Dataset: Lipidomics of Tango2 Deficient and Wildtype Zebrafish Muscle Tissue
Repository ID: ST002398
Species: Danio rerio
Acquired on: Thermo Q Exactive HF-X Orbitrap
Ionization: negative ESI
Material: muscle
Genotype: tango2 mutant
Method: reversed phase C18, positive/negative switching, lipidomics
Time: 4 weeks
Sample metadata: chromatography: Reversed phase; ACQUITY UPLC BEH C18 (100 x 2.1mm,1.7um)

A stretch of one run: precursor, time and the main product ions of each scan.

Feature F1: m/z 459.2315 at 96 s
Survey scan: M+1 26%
SMALL (≤ 10 %)	78.958 160.842 162.839 215.783 253.062
MEDIUM (10–50 %)	191.107 215.757
LARGE (> 50 %)	245.091 459.232

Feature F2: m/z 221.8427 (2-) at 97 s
SMALL (≤ 10 %)	60.596 154.992 162.838 176.836 186.873 202.887 203.832 203.876 204.883 218.111 218.136
LARGE (> 50 %)	221.843

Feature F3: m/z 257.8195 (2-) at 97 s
SMALL (≤ 10 %)	195.175 218.166 239.165
MEDIUM (10–50 %)	219.846
LARGE (> 50 %)	221.842

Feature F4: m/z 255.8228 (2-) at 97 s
SMALL (≤ 10 %)	217.117
LARGE (> 50 %)	219.845

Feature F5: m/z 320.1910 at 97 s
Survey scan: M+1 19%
SMALL (≤ 10 %)	60.057 72.999 80.964 106.980 116.068 146.960 160.842 162.838 174.955 212.201 217.109 252.989 256.142 291.992
MEDIUM (10–50 %)	79.956 138.022
LARGE (> 50 %)	320.191

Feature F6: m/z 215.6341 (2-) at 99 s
SMALL (≤ 10 %)	126.880 127.870 166.993 170.871 194.987
MEDIUM (10–50 %)	157.863
LARGE (> 50 %)	125.872

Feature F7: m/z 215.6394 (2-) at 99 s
SMALL (≤ 10 %)	122.894 126.880 127.869 153.128 170.871 194.988
MEDIUM (10–50 %)	157.863
LARGE (> 50 %)	125.872

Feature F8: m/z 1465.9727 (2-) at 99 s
MEDIUM (10–50 %)	118.717 166.387 392.108 453.159 552.577 1363.746
LARGE (> 50 %)	708.677

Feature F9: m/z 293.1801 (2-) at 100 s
SMALL (≤ 10 %)	191.071 219.116 252.990 272.996
MEDIUM (10–50 %)	96.959
LARGE (> 50 %)	293.180

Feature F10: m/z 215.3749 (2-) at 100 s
SMALL (≤ 10 %)	126.880 153.128 166.992 170.870 194.987
MEDIUM (10–50 %)	157.863
LARGE (> 50 %)	125.872

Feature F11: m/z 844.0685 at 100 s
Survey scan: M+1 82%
MEDIUM (10–50 %)	127.162 355.240 519.739 558.157
LARGE (> 50 %)	215.761 215.788

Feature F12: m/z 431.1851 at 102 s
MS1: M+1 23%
SMALL (≤ 10 %)	57.008 60.921 78.958 171.056 187.098 370.995 390.995 403.189 412.009
MEDIUM (10–50 %)	160.841 162.838 173.058 215.039 355.167 411.009
LARGE (> 50 %)	199.038 215.065 231.075

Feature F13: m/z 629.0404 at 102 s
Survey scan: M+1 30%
SMALL (≤ 10 %)	160.841 162.837 174.049 185.215 219.003 219.029 267.334 272.743 370.742 416.029 547.513 609.031
LARGE (> 50 %)	629.039

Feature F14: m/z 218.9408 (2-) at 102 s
MEDIUM (10–50 %)	60.738 127.870 128.870 129.866 170.987 175.037 178.992 181.896 184.876 190.991 198.982 199.000 201.835 201.879 202.886
LARGE (> 50 %)	160.842 174.990 215.954

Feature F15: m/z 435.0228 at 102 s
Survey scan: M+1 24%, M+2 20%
SMALL (≤ 10 %)	95.030 227.049 306.999 327.006 347.010 367.019 374.988 395.006 415.015
LARGE (> 50 %)	435.023

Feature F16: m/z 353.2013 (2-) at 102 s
SMALL (≤ 10 %)	60.668 73.028 78.961 79.956 102.948 122.975 125.872 146.938 205.177 266.987 267.489 311.169 317.061 332.997 335.259
MEDIUM (10–50 %)	96.959 216.707
LARGE (> 50 %)	353.201

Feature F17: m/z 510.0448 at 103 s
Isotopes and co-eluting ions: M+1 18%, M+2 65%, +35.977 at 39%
SMALL (≤ 10 %)	60.920 149.000 157.863 304.885 353.155 410.999 451.032 479.026 480.108
MEDIUM (10–50 %)	125.873 204.832 274.874 480.034
LARGE (> 50 %)	78.958 375.023 510.045

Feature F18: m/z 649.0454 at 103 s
SMALL (≤ 10 %)	108.997 213.014 215.173 347.011 367.019 386.018 387.026 413.185 436.030 514.661 521.026 580.053 629.038
MEDIUM (10–50 %)	215.200 435.023
LARGE (> 50 %)	649.046

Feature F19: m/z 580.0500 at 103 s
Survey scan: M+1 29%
SMALL (≤ 10 %)	60.918 125.872 151.812 162.838 181.036 275.317 347.031 367.036 472.033 491.049 511.051 516.109 540.043 559.035 560.042
LARGE (> 50 %)	580.050

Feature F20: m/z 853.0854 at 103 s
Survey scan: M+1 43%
MEDIUM (10–50 %)	60.916 213.014 251.010 301.704 353.762 536.803 702.671 717.682
LARGE (> 50 %)	853.091

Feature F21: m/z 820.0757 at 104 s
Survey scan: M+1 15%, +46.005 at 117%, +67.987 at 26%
MEDIUM (10–50 %)	60.104 60.919 61.143 86.779 101.802 476.692
LARGE (> 50 %)	820.078

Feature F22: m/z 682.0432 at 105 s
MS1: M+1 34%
SMALL (≤ 10 %)	92.994 127.870 155.012 403.031
MEDIUM (10–50 %)	143.011 213.014 650.053 682.043
LARGE (> 50 %)	453.034

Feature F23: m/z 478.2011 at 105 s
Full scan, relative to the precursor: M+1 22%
SMALL (≤ 10 %)	51.062 60.920 60.923 88.917 161.101 162.839 165.054 174.978 193.074 210.077 461.196
MEDIUM (10–50 %)	78.958 180.079 272.033
LARGE (> 50 %)	478.201

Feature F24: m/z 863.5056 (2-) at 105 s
MEDIUM (10–50 %)	217.260 324.744 492.636 580.050 649.038 650.057 674.631 935.316 1027.403 1121.381
LARGE (> 50 %)	217.234 435.018

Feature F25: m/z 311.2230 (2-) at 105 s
MEDIUM (10–50 %)	184.020 197.028 198.035 217.223
LARGE (> 50 %)	183.012

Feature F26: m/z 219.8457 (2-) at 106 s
SMALL (≤ 10 %)	129.867 160.842 161.856 184.876 201.834 201.879 202.887
LARGE (> 50 %)	219.845

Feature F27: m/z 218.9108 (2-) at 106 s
MEDIUM (10–50 %)	60.918 72.942 127.869 128.870 129.866 154.992 170.987 175.038 178.992 184.877 190.992 201.835 201.879 202.887
LARGE (> 50 %)	160.841 174.990 198.981 199.000

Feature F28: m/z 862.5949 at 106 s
MEDIUM (10–50 %)	441.334 522.625
LARGE (> 50 %)	213.015

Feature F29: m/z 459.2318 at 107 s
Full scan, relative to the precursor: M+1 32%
SMALL (≤ 10 %)	78.958
MEDIUM (10–50 %)	191.107 245.091
LARGE (> 50 %)	459.230

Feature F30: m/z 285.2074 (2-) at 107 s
SMALL (≤ 10 %)	60.919 78.958 178.993 216.990 217.619 217.654 224.997 244.983 264.987 301.652
MEDIUM (10–50 %)	223.207
LARGE (> 50 %)	267.197 285.208

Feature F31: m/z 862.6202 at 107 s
MEDIUM (10–50 %)	100.010 215.849 245.976 582.596 702.329 702.443
LARGE (> 50 %)	60.915 213.015

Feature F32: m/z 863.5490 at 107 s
MEDIUM (10–50 %)	60.902 80.009 213.015 338.876 480.102
LARGE (> 50 %)	215.101 215.127

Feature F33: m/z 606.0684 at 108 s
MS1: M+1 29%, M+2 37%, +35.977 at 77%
SMALL (≤ 10 %)	60.900 503.972 535.420
MEDIUM (10–50 %)	60.897 215.120 555.066 591.045
LARGE (> 50 %)	215.093 606.069

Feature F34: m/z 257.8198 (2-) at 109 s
MEDIUM (10–50 %)	219.846
LARGE (> 50 %)	221.843

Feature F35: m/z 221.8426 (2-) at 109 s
SMALL (≤ 10 %)	162.839 176.837 177.033 184.877 186.873 201.879 202.887 203.832 204.884 219.845
LARGE (> 50 %)	221.843

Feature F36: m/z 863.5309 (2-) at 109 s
MEDIUM (10–50 %)	182.870 301.663 375.290 510.835 872.248 1073.073
LARGE (> 50 %)	216.884 435.019

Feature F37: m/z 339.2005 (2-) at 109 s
SMALL (≤ 10 %)	60.596 61.664 75.627 183.012 197.027 198.035 218.167 272.325 277.255 278.985 290.987 295.267 297.153 298.995 301.702 318.982 321.246
LARGE (> 50 %)	339.201

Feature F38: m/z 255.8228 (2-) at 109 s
LARGE (> 50 %)	219.845

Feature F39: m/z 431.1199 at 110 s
SMALL (≤ 10 %)	50.012 57.008 78.958 96.959 143.049 160.842 162.838 171.057 187.097 215.189
MEDIUM (10–50 %)	173.058 219.111 311.169 390.992 411.004 431.123
LARGE (> 50 %)	199.037 231.075

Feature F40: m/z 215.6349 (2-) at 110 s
SMALL (≤ 10 %)	126.880 170.871 194.988 219.106
MEDIUM (10–50 %)	157.863
LARGE (> 50 %)	125.872

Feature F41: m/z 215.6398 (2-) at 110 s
SMALL (≤ 10 %)	126.880 170.871 194.988
MEDIUM (10–50 %)	157.863
LARGE (> 50 %)	125.872

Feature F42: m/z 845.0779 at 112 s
LARGE (> 50 %)	152.904 184.836 214.018 256.957 278.890 301.705 711.943 845.076

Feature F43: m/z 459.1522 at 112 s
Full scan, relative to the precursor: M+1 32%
SMALL (≤ 10 %)	160.842 217.063 253.065 325.185
MEDIUM (10–50 %)	191.108 217.089 459.152
LARGE (> 50 %)	245.091

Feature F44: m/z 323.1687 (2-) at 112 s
SMALL (≤ 10 %)	50.438 60.646 64.797 70.701 96.959 160.842 198.036 199.171 202.637 217.057 217.083 262.994 265.148 279.235 283.002 301.703 302.982
LARGE (> 50 %)	323.169

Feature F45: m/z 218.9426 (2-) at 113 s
MEDIUM (10–50 %)	60.922 127.869 132.990 170.987 175.037 178.993 184.876 190.991 198.982 199.000 201.834 201.878 202.887
LARGE (> 50 %)	129.867 160.842 174.989 215.043 215.069

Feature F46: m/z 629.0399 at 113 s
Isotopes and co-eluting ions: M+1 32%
SMALL (≤ 10 %)	97.049 110.903 160.843 511.815 519.049 609.035
LARGE (> 50 %)	629.039

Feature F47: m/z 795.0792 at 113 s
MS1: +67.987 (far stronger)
MEDIUM (10–50 %)	57.998 60.559 79.178 182.540 187.483 219.396 376.032
LARGE (> 50 %)	219.371 795.079

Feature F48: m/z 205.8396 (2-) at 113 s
SMALL (≤ 10 %)	162.982 205.840
MEDIUM (10–50 %)	157.863 160.842 161.850
LARGE (> 50 %)	125.872

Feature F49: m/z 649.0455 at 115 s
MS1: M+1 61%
SMALL (≤ 10 %)	96.132 117.981 167.849 213.014 238.830 580.054 629.041
MEDIUM (10–50 %)	215.188 435.022
LARGE (> 50 %)	649.046

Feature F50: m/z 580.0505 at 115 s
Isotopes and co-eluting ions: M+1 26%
SMALL (≤ 10 %)	60.918 60.921 202.889 367.035 471.035 491.044 511.047 554.458 559.040 560.044
LARGE (> 50 %)	580.050

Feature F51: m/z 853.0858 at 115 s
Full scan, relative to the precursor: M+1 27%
MEDIUM (10–50 %)	79.941 94.106 160.816 783.455
LARGE (> 50 %)	215.237 215.263 853.092

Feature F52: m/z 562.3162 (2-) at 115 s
SMALL (≤ 10 %)	60.331 67.045 91.458 91.575 130.716 137.202 160.842 196.616 205.242 215.264 275.609 502.296 550.559
MEDIUM (10–50 %)	60.851 60.855 162.838
LARGE (> 50 %)	215.241 277.218

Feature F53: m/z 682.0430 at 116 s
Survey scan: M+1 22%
SMALL (≤ 10 %)	61.931 92.995 160.843 198.940 229.010 239.012 254.844 329.800 392.915 649.047
MEDIUM (10–50 %)	143.011 213.014 219.087 219.113 650.052 682.045
LARGE (> 50 %)	453.034

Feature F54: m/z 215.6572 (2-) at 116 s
SMALL (≤ 10 %)	126.880 170.871
MEDIUM (10–50 %)	157.863
LARGE (> 50 %)	125.872

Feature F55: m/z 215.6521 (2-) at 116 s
SMALL (≤ 10 %)	126.880 170.871 194.987
MEDIUM (10–50 %)	157.863
LARGE (> 50 %)	125.872

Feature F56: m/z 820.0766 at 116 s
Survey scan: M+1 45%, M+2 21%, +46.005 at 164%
MEDIUM (10–50 %)	60.914 60.918 153.953 611.093 702.180
LARGE (> 50 %)	820.073

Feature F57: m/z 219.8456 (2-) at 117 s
SMALL (≤ 10 %)	129.867 160.842 161.856 166.866 184.876 201.835 201.879 202.887 215.611
LARGE (> 50 %)	219.846

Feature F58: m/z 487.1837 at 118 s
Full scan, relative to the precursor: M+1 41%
SMALL (≤ 10 %)	85.040 219.002 249.930 325.185 384.281 433.763
MEDIUM (10–50 %)	173.059 219.026
LARGE (> 50 %)	73.040 259.107 487.185

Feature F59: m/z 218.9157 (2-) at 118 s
MEDIUM (10–50 %)	60.924 127.869 128.870 132.990 161.857 170.987 175.037 178.992 184.877 190.992 198.982 201.879 202.887
LARGE (> 50 %)	129.866 160.842 174.990 199.001 201.834

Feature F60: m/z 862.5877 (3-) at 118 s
LARGE (> 50 %)	317.774 702.314 1371.783
